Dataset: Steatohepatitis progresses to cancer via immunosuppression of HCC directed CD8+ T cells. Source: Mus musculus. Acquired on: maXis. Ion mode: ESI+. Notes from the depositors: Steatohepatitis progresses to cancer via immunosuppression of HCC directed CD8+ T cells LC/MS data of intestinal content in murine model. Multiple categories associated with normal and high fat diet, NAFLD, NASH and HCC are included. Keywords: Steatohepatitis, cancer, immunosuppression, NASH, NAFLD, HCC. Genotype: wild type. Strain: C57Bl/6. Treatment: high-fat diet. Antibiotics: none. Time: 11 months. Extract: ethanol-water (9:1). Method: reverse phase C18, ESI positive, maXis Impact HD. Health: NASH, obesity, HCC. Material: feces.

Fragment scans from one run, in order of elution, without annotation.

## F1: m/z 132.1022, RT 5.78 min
86.0973  100;
92.0340  10;
115.0770  5;
132.1007  85

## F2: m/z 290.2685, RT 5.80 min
81.0716  4;
95.0877  5;
97.1024  6;
110.0707  4;
113.0592  4;
143.1426  4;
203.2493  6;
215.2176  4;
216.1043  5;
242.2468  23;
254.2483  5;
261.1576  7;
269.1387  4;
270.1557  5;
273.1838  5;
279.1584  4;
288.3014  5;
290.2716  100

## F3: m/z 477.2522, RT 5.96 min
157.1065  7;
175.1485  6;
317.1883  5;
335.1913  7;
337.2573  5;
347.2233  5;
395.2209  6;
397.0622  7;
413.2390  23;
414.2366  6;
428.2976  5;
431.2518  26;
432.2469  9;
449.2594  100;
450.2578  18;
451.2678  7;
463.2686  6;
477.2462  13

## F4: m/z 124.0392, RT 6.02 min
78.0257  5;
124.0397  100

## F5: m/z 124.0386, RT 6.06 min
113.9699  9;
124.0405  100

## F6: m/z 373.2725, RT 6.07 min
133.1002  10;
135.1163  11;
149.1315  14;
157.0990  11;
159.1166  16;
215.1798  11;
235.1667  10;
295.2421  9;
337.2469  30;
339.2682  12;
353.2123  11;
353.2594  16;
355.2605  77;
356.2666  27;
357.2805  73;
358.2807  15;
371.2522  24;
373.2724  100

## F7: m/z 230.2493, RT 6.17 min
113.0586  5;
128.0665  5;
133.1010  6;
143.0520  9;
149.0553  7;
156.0331  10;
157.0346  8;
186.9569  5;
188.9758  5;
194.9500  12;
197.0551  6;
207.0166  6;
209.0726  5;
211.1244  5;
212.0162  6;
230.2477  100

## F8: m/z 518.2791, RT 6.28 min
203.1428  10;
226.0998  8;
357.2752  9;
395.2310  17;
396.2264  9;
413.2379  44;
414.2393  15;
431.2489  28;
432.2528  15;
449.2599  61;
450.2639  12;
467.2676  47;
468.2704  11;
477.2502  10;
495.2652  100;
496.2642  35;
499.2886  13;
515.3647  17

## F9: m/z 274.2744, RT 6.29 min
115.0405  8;
149.9380  8;
153.9866  8;
182.0498  6;
206.1154  6;
219.0486  8;
224.0253  11;
224.1192  12;
225.1301  9;
233.1286  21;
237.0797  7;
239.1180  7;
245.1403  12;
255.1421  10;
256.1472  7;
256.2618  44;
257.2701  10;
274.2768  100

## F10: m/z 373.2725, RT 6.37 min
81.0731  21;
116.0700  23;
145.1017  19;
147.1184  31;
161.1357  15;
187.1504  17;
199.1503  27;
207.1391  22;
215.1793  17;
225.1627  20;
280.1837  19;
309.1517  16;
337.2491  16;
353.2480  17;
355.2730  54;
356.2631  35;
357.2776  100;
373.2712  83

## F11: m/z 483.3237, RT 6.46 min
95.0843  12;
109.1050  6;
123.1171  7;
133.1032  6;
137.1315  12;
162.1120  8;
201.1720  6;
205.0987  11;
209.1535  6;
261.2160  7;
279.1886  5;
279.2303  100;
280.2339  14;
281.2366  6;
466.2931  8;
481.2575  5;
481.3012  6;
483.3185  15

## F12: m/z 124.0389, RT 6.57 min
83.0610  12;
124.0382  100

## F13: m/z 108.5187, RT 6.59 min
87.0021  18;
89.5002  15;
96.5135  10;
98.5144  100

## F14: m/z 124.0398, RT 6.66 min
91.0092  17;
122.0171  17;
124.0415  100

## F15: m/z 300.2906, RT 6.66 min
135.1180  9;
137.0627  11;
155.0848  8;
165.9780  9;
195.1228  10;
196.0751  11;
230.1068  9;
234.1039  9;
240.1434  9;
245.1424  9;
253.2373  8;
255.3053  9;
256.1438  9;
270.1364  9;
282.2790  23;
285.1396  8;
296.1223  9;
300.2880  100

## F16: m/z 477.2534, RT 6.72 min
119.0844  8;
177.1265  8;
177.1759  7;
201.1678  7;
223.1705  8;
325.2241  7;
347.2203  10;
395.2283  32;
413.2411  23;
414.2432  13;
431.2464  39;
432.2474  7;
449.2580  100;
450.2668  22;
461.3309  7;
467.2686  13;
475.3005  16;
477.2466  18

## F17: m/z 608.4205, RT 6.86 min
215.1784  7;
261.1863  8;
357.2799  100;
358.2800  25;
395.2250  13;
411.2620  9;
413.2291  11;
414.2369  12;
429.2364  9;
431.2432  30;
432.2500  11;
447.2449  26;
448.2509  9;
449.2594  38;
450.2585  15;
467.2639  7;
599.4188  7;
608.4248  79

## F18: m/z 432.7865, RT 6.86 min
109.1025  9;
119.0879  12;
175.1515  10;
263.1992  7;
357.2778  100;
358.2827  16;
395.2314  22;
403.2689  16;
412.2720  51;
412.7726  41;
413.2386  38;
413.7801  11;
414.2379  9;
415.2000  12;
421.2781  62;
421.7777  27;
422.2820  7;
431.2473  74

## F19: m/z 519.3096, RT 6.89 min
121.1026  8;
184.0060  14;
184.0722  15;
202.0156  12;
222.1564  7;
252.2691  29;
264.2694  100;
265.2744  7;
282.2772  21;
431.2441  10;
449.2610  17;
471.2889  19;
501.3011  90;
502.3030  38;
503.2906  10;
516.3155  14;
517.3110  29;
517.3463  45

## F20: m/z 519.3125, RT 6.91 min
184.0707  49;
252.2619  37;
264.2683  71;
282.2815  19;
289.1311  10;
332.2587  10;
345.2269  12;
395.2878  13;
428.2997  11;
449.2585  14;
471.2896  23;
471.8061  16;
496.2690  12;
501.3053  65;
502.2951  12;
516.3021  25;
517.3129  50;
517.3558  100

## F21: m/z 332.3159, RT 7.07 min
111.0852  4;
159.1211  4;
186.0540  4;
233.0907  5;
257.1136  5;
273.1434  5;
287.0667  4;
293.1519  4;
293.9701  4;
296.2926  4;
297.2695  5;
298.3102  4;
308.9026  4;
310.6766  4;
314.3065  16;
315.3067  4;
322.6975  4;
332.3135  100

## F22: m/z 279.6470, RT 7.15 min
81.0694  12;
86.0976  11;
118.9204  9;
124.9996  27;
136.9294  14;
143.0721  12;
154.9406  8;
167.0470  10;
180.9606  18;
184.0738  62;
193.9383  9;
209.0977  10;
215.9612  9;
240.0374  9;
240.0997  100;
241.0997  21;
261.1149  9;
271.1462  12

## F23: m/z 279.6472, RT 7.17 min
86.0988  27;
98.9861  13;
99.0517  12;
104.1107  18;
112.9919  15;
118.9219  12;
125.0012  20;
136.9292  21;
170.9157  15;
175.0615  13;
181.0270  12;
181.9636  13;
184.0750  100;
185.0772  17;
191.0800  11;
240.1008  61;
260.1547  12;
271.1417  14

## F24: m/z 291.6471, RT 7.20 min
86.0976  19;
104.1082  16;
112.9925  8;
118.9214  18;
125.0015  31;
131.0048  13;
158.0403  12;
162.9479  12;
166.0633  8;
180.9575  33;
181.0292  8;
181.9612  12;
184.0729  40;
198.9688  11;
210.0924  9;
228.9808  8;
240.0737  8;
240.1001  100

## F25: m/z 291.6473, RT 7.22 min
86.0978  33;
104.1075  11;
112.9911  11;
125.0012  11;
131.0009  7;
162.9465  15;
163.0443  8;
180.9572  7;
181.0293  10;
184.0722  47;
198.9613  8;
210.9680  9;
215.1376  6;
227.0556  6;
229.0750  7;
240.0984  100;
241.1058  12;
283.1413  18

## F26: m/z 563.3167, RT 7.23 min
86.0969  8;
146.9839  20;
184.0734  100;
361.2745  5;
507.2589  10;
508.2424  5;
561.3454  5;
561.4267  6;
563.3121  5

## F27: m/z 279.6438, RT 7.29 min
83.0869  28;
86.0977  52;
95.0848  28;
104.1076  62;
118.9213  24;
125.0005  25;
154.9406  39;
162.9469  97;
172.9545  29;
184.0721  100;
210.9650  26;
213.9535  25;
240.1102  26;
241.1034  25;
257.1390  29;
259.1390  26;
267.1620  25;
271.1362  29

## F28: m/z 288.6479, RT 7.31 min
86.0979  59;
104.1038  41;
154.9441  30;
166.0310  26;
180.0425  24;
184.0743  100;
198.9550  34;
205.9372  29;
209.0180  24;
237.1691  23;
240.0953  65;
256.0949  32;
258.0004  28;
263.2419  28;
279.1122  28;
280.1303  24;
285.7423  22;
287.1318  23

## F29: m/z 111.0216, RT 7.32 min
87.0062  75;
88.0056  84;
88.0245  15;
89.0033  45;
96.0062  22;
97.0107  100;
98.0087  22;
100.0157  44;
106.0163  45;
109.0169  15

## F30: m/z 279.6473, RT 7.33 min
94.0739  25;
104.1074  59;
162.9332  25;
167.0420  27;
172.9388  30;
176.9382  25;
180.9558  25;
181.1589  30;
184.0747  100;
186.0827  44;
208.0052  30;
216.9813  29;
224.1057  26;
240.0228  26;
240.0975  28;
246.9657  32;
268.1499  37;
278.1408  26
